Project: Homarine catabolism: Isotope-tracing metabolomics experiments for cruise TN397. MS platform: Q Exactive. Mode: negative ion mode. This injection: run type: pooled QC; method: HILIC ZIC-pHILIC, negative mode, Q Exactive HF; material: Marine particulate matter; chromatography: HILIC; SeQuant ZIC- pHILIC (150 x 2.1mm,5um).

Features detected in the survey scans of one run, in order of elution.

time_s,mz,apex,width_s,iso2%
1485,125.0711,6.9e4,48,-
1485,227.0575,6.3e4,10,-
1485,192.0775,5.4e4,18,-
1487,117.0181,1.0e5,15,-
1487,99.0077,9.2e4,48,-
1487,208.0727,4.9e4,7,-
1487,105.0182,4.7e4,9,-
1488,80.9157,2.0e5,74,-
1488,61.0041,5.5e4,6,-
1489,114.0186,4.9e5,14,-
1489,85.0032,4.5e5,37,-
1489,76.9902,4.2e5,17,-
1489,124.0142,1.2e5,50,-
1489,221.0679,6.5e4,15,-
1489,61.0431,6.1e4,13,-
1489,115.0292,5.4e4,14,-
1490,61.9960,5.4e5,102,-
1490,100.0393,2.8e5,85,-
1490,103.0026,6.2e4,22,-
1490,106.0162,5.4e4,10,-
1491,102.0549,1.3e5,49,-
1491,158.0462,5.5e4,22,-
1491,228.0699,4.8e4,12,-
1491,118.0135,4.7e4,5,-
1492,110.0355,4.7e5,6,-
1492,88.9869,8.5e4,25,-
1492,98.0430,5.5e4,31,-
1492,192.0409,5.0e4,6,-
1492,198.0226,4.3e4,9,-
1493,139.0504,4.0e5,72,-
1493,100.0029,3.8e5,69,-
1493,110.0430,2.5e5,72,-
1493,85.0396,1.9e5,65,-
1493,159.0403,5.1e4,6,-
1493,111.0077,4.9e4,18,-
1493,186.0780,4.8e4,9,-
1493,83.0320,7.5e4,45,-
1493,179.0457,5.7e4,14,-
1493,223.0836,5.2e4,9,-
1494,88.0029,3.4e5,76,-
1494,112.9982,2.7e5,77,-
1494,103.0138,7.5e4,6,-
1494,80.0004,5.2e4,19,-
1494,126.0662,5.2e4,11,-
1494,188.0462,4.6e4,12,-
1494,99.0440,4.4e4,9,-
1496,152.0458,4.9e5,76,-
1496,90.0087,2.9e5,6,-
1496,143.1069,1.9e5,11,-
1496,115.0503,1.4e5,68,-
1496,214.0817,6.4e4,15,-
1496,157.0611,5.9e4,10,-
1496,68.0242,5.5e4,22,-
1496,157.0248,5.3e4,24,-
1496,84.0207,5.1e4,48,-
1497,93.0335,3.3e5,10,-
1497,87.0440,3.2e5,4,-
1497,91.0210,2.7e5,164,-
1497,116.0244,2.0e5,70,-
1497,116.0343,1.7e5,29,-
1497,69.0163,1.5e5,34,-
1497,124.0394,1.4e5,18,-
1497,117.0032,5.1e4,12,-
1498,101.9822,6.2e4,16,-
